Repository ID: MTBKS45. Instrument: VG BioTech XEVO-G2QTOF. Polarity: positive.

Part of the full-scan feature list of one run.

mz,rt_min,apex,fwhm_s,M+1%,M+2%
146.983,12.06,4.5e2,1,-,-
249.205,12.06,4.5e2,2,-,-
509.331,12.06,2.9e2,1,-,-
196.064,12.07,4.4e2,2,-,-
215.127,12.07,6.5e2,3,-,-
391.293,12.07,3.7e2,1,-,-
271.975,12.07,2.9e2,1,-,-
171.150,12.07,4.6e2,4,-,-
419.316,12.07,3.8e2,1,-,-
289.141,12.07,5.3e2,3,-,-
112.088,12.08,3.7e2,2,-,-
207.158,12.08,3.1e2,2,-,-
215.125,12.08,4.5e2,1,-,-
102.129,12.08,3.0e2,0,-,-
458.274,12.08,2.7e2,1,-,-
457.263,12.09,3.1e2,2,-,-
249.209,12.09,4.7e2,2,-,-
354.293,12.09,2.8e2,1,-,-
215.128,12.09,6.2e2,1,-,-
171.150,12.09,4.7e2,1,-,-
217.104,12.09,4.1e2,1,-,-
170.096,12.10,3.1e2,3,-,-
359.244,12.10,3.4e2,1,-,-
115.086,12.10,2.8e2,2,-,-
158.096,12.11,3.6e2,1,-,-
375.210,12.11,6.3e2,2,-,-
371.252,12.12,2.7e2,1,-,-
368.299,12.12,4.6e2,3,-,-
375.216,12.12,6.3e2,3,-,-
122.924,12.12,2.6e2,1,-,-
231.100,12.13,4.3e2,4,-,-
196.062,12.13,3.0e2,2,-,-
457.265,12.13,2.8e2,2,-,-
234.019,12.13,4.8e2,3,-,-
217.106,12.13,5.6e2,3,-,-
170.097,12.13,4.2e2,4,-,-
195.123,12.13,2.7e2,1,-,-
171.148,12.14,4.6e2,1,-,-
249.205,12.14,3.6e2,2,-,-
139.916,12.14,3.4e2,1,-,-
391.282,12.14,3.6e2,1,-,-
187.128,12.14,3.3e2,1,-,-
289.144,12.14,3.2e2,2,-,-
139.912,12.14,3.1e2,1,-,-
685.211,12.15,3.2e2,1,-,-
232.015,12.15,3.1e2,1,-,-
271.980,12.16,2.7e2,1,-,-
234.020,12.16,4.8e2,5,-,-
368.297,12.16,2.8e2,1,-,-
705.132,12.16,4.9e2,1,-,-
231.102,12.16,3.0e2,1,-,-
233.079,12.16,5.8e2,3,-,-
699.220,12.16,3.8e2,1,-,-
327.194,12.16,3.1e2,1,-,-
102.128,12.16,3.1e2,4,-,-
706.136,12.17,2.6e2,3,-,-
706.129,12.17,2.8e2,2,-,-
368.297,12.18,2.7e2,1,-,-
122.925,12.18,2.8e2,1,-,-
104.106,12.18,4.2e2,3,-,-
139.916,12.18,3.4e2,0,-,-
171.149,12.18,3.9e2,2,-,-
705.145,12.18,3.8e2,1,-,-
684.201,12.18,3.8e2,1,-,-
196.064,12.18,3.2e2,3,-,-
698.214,12.19,3.9e2,1,-,-
368.303,12.19,3.1e2,1,-,-
231.098,12.19,4.3e2,1,-,-
207.159,12.20,2.7e2,1,-,-
102.091,12.20,2.8e2,1,-,-
174.125,12.20,3.8e2,1,-,-
215.124,12.20,3.4e2,1,-,-
217.104,12.20,5.4e2,4,-,-
280.247,12.20,3.1e2,1,-,-
705.134,12.20,3.9e2,2,-,-
429.244,12.21,4.1e2,1,-,-
415.278,12.21,2.6e2,1,-,-
139.915,12.21,3.0e2,2,-,-
187.130,12.21,2.6e2,1,-,-
591.384,12.21,3.6e2,1,-,-
174.128,12.21,6.0e2,2,-,-
354.285,12.21,2.9e2,2,-,-
182.191,12.22,5.1e2,2,-,-
338.337,12.22,3.1e2,1,-,-
207.161,12.22,2.8e2,1,-,-
375.213,12.22,6.4e2,4,-,-
249.206,12.23,3.7e2,4,-,-
257.141,12.23,3.1e2,1,-,-
368.295,12.23,2.8e2,1,-,-
229.141,12.23,5.6e2,1,-,-
273.110,12.24,2.6e2,2,-,-
139.915,12.24,4.2e2,1,-,-
233.083,12.24,4.0e2,3,-,-
158.097,12.24,3.0e2,1,-,-
196.061,12.24,2.9e2,3,-,-
280.248,12.24,2.6e2,3,-,-
146.981,12.24,5.4e2,4,-,-
368.301,12.24,4.4e2,4,-,-
289.138,12.24,3.4e2,3,-,-
170.095,12.24,3.8e2,2,-,-
231.096,12.27,2.9e2,2,-,-
422.311,12.27,2.7e2,3,-,-
217.110,12.27,3.3e2,2,-,-
112.088,12.27,2.9e2,2,-,-
217.105,12.28,5.5e2,5,-,-
182.189,12.28,5.0e2,1,-,-
375.217,12.28,6.5e2,3,-,-
130.158,12.28,4.1e2,3,-,-
229.141,12.28,6.6e2,1,-,-
170.094,12.29,3.4e2,1,-,-
231.100,12.29,4.5e2,5,-,-
146.982,12.29,4.7e2,2,-,-
359.245,12.29,3.0e2,1,-,-
207.160,12.29,2.8e2,1,-,-
158.094,12.30,3.7e2,1,-,-
147.932,12.30,2.8e2,1,-,-
232.014,12.30,2.9e2,2,-,-
112.086,12.30,4.2e2,2,-,-
371.254,12.30,2.6e2,1,-,-
233.078,12.30,5.9e2,4,-,-
271.973,12.30,2.8e2,1,-,-
289.142,12.31,4.1e2,5,-,-
173.081,12.31,2.7e2,1,-,-
249.208,12.31,3.4e2,1,-,-
196.062,12.31,2.9e2,1,-,-
187.127,12.31,2.6e2,2,-,-
262.177,12.32,2.9e2,1,-,-
429.250,12.32,3.3e2,1,-,-
170.098,12.32,4.3e2,3,-,-
245.120,12.33,6.2e2,1,-,-
215.125,12.33,6.5e2,1,-,-
231.103,12.33,3.3e2,2,-,-
422.300,12.33,2.6e2,2,-,-
196.065,12.33,3.6e2,1,-,-
217.106,12.33,5.4e2,1,-,-
430.246,12.33,2.6e2,1,-,-
273.172,12.34,6.0e2,1,-,-
632.112,12.34,4.5e2,2,-,-
233.079,12.34,4.7e2,2,-,-
231.098,12.34,3.2e2,1,-,-
391.283,12.34,2.9e2,4,-,-
375.209,12.34,4.9e2,1,-,-
625.214,12.34,4.0e2,0,-,-
625.198,12.34,2.8e2,1,-,-
171.149,12.35,5.1e2,5,-,-
231.102,12.35,3.9e2,1,-,-
215.127,12.35,6.1e2,2,-,-
611.179,12.35,3.7e2,2,-,-
375.221,12.35,5.0e2,2,-,-
289.141,12.35,3.9e2,5,-,-
338.342,12.35,3.6e2,2,22,-
102.127,12.35,3.3e2,3,-,-
613.180,12.36,3.2e2,1,-,-
249.209,12.36,3.8e2,1,25,-
207.160,12.36,3.2e2,1,-,-
112.086,12.36,4.3e2,1,-,-
626.200,12.36,4.2e2,2,-,-
625.204,12.37,4.2e2,2,-,-
174.128,12.37,5.3e2,6,-,-
170.096,12.37,3.5e2,3,-,-
231.097,12.37,3.1e2,1,-,-
633.120,12.37,5.1e2,2,-,-
633.108,12.38,6.0e2,1,63,-
217.105,12.38,5.4e2,4,-,-
158.096,12.38,3.2e2,8,-,-
368.296,12.38,2.7e2,1,-,-
625.195,12.38,4.6e2,1,-,-
232.014,12.38,4.0e2,2,-,-
338.343,12.38,2.8e2,1,-,-
229.138,12.39,5.2e2,2,-,-
368.301,12.39,4.0e2,3,-,-
624.186,12.39,3.2e2,1,-,-
612.179,12.39,3.0e2,1,-,-
174.128,12.39,5.1e2,1,-,-
233.079,12.39,4.7e2,2,-,-
136.021,12.39,3.0e2,1,-,-
612.171,12.40,2.9e2,1,-,-
632.108,12.40,5.0e2,1,-,-
149.023,12.40,2.6e2,1,-,-
633.110,12.40,4.4e2,1,-,-
146.980,12.40,5.8e2,2,-,-
624.195,12.40,5.2e2,2,-,-
249.206,12.41,3.8e2,3,-,-
207.158,12.41,3.0e2,2,-,-
391.284,12.41,3.3e2,1,40,-
429.237,12.41,5.9e2,1,37,-
231.098,12.41,3.3e2,2,-,-
234.019,12.42,5.6e2,4,-,-
170.095,12.42,3.3e2,1,-,-
422.298,12.42,2.9e2,3,-,-
429.243,12.42,6.4e2,3,-,-
173.080,12.42,3.4e2,1,-,-
102.127,12.42,3.2e2,1,-,-
338.341,12.43,2.8e2,3,-,-
359.241,12.43,2.7e2,1,-,-
257.138,12.43,3.1e2,0,-,-
174.129,12.43,5.0e2,4,-,-
104.106,12.44,3.1e2,1,-,-
217.109,12.44,4.6e2,2,-,-
233.080,12.44,5.1e2,2,-,-
